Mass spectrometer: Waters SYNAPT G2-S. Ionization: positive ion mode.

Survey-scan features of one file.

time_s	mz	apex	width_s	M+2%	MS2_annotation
79	180.102	2.0e3	16	-
79	384.189	1.6e3	28	-
82	174.124	4.0e4	23	1
82	326.087	3.1e4	16	-	C14H16NO8+
82	136.039	8.6e3	16	-
82	150.055	5.8e3	16	-	C8H8NO2+
82	348.069	5.3e3	16	-
82	260.058	4.6e3	13	-
82	154.050	3.5e3	16	-
82	175.048	2.4e3	16	-
82	172.037	1.8e3	12	-
87	153.066	5.9e4	15	-
87	173.079	2.8e4	15	-
87	144.066	1.4e4	15	-
87	330.060	2.7e3	15	-
87	110.060	2.1e3	15	-
87	261.098	1.8e3	15	-
90	182.067	2.2e4	16	-
90	276.144	1.2e4	16	-
90	168.063	6.4e3	16	-
90	166.050	5.3e3	16	-
90	149.023	2.9e3	16	-
90	184.060	2.6e3	12	-
94	203.082	9.1e3	15	-
94	257.113	8.5e3	15	-
94	343.063	5.5e3	20	-
94	239.100	4.4e3	12	-
94	232.064	3.5e3	15	-
94	157.076	2.7e3	15	-
94	279.094	2.4e3	109	-
94	195.912	2.0e3	40	-
94	145.050	1.6e3	15	-
98	218.139	6.5e3	12	-
98	407.115	6.3e3	15	-
98	251.136	5.8e3	15	-
98	260.149	5.0e3	16	-
98	175.087	4.7e3	60	-
98	152.032	4.5e3	16	-
98	122.024	2.6e3	15	-
98	242.046	2.1e3	16	-
98	227.126	2.1e3	52	-
102	180.088	3.9e4	21	-
102	262.165	1.4e4	12	-
102	334.112	6.3e3	16	-
102	312.129	4.8e3	16	-
102	148.040	2.4e3	28	-
102	350.086	2.1e3	13	-
107	367.150	3.3e4	17	-	C17H23N2O7+
107	217.105	1.9e4	13	-
107	150.055	1.8e4	24	-
107	227.103	6.9e3	24	-
107	273.976	5.9e3	20	-
107	209.093	2.4e3	13	-
110	120.081	1.5e5	17	-	C8H10N+
110	231.084	8.1e4	17	-
110	290.160	5.5e4	20	-
110	302.160	4.4e4	12	-
110	154.050	2.7e4	17	-
110	103.055	1.9e4	25	-
110	166.085	1.8e4	40	-
110	137.046	1.5e4	17	-
110	253.116	1.4e4	42	-
110	169.098	1.2e4	17	-
110	182.080	6.9e3	17	-
110	221.092	6.8e3	28	-
110	184.097	5.1e3	12	-
110	366.177	4.3e3	25	-
110	100.076	4.0e3	20	-
110	253.066	3.8e3	12	-
110	256.118	3.7e3	17	-
110	192.066	2.8e3	37	-
110	353.084	2.5e3	24	-
110	201.074	2.3e3	17	-
110	131.050	2.1e3	37	-
110	213.074	1.9e3	20	-
110	325.055	1.6e3	20	-
115	207.111	1.9e5	12	-
115	121.029	3.3e4	15	-
115	173.081	2.1e4	12	-
115	223.096	1.8e4	12	-
115	401.141	1.6e4	15	-
115	378.079	1.0e4	15	-
115	171.064	6.5e3	15	-
115	194.118	6.1e3	15	-
115	225.110	5.1e3	24	-
115	274.092	4.3e3	15	-
115	107.049	3.6e3	15	-
115	254.102	2.8e3	33	-
115	204.086	2.8e3	17	-
115	213.123	2.7e3	15	-
115	129.055	2.5e3	12	-
119	275.110	1.0e6	17	-
119	201.124	8.3e4	25	-
119	132.045	6.0e4	12	-
119	195.113	2.1e4	33	-
119	132.102	1.9e4	16	-
119	180.065	1.6e4	20	-
119	303.096	1.5e4	20	-
119	269.111	1.2e4	17	-
119	229.118	1.1e4	17	-
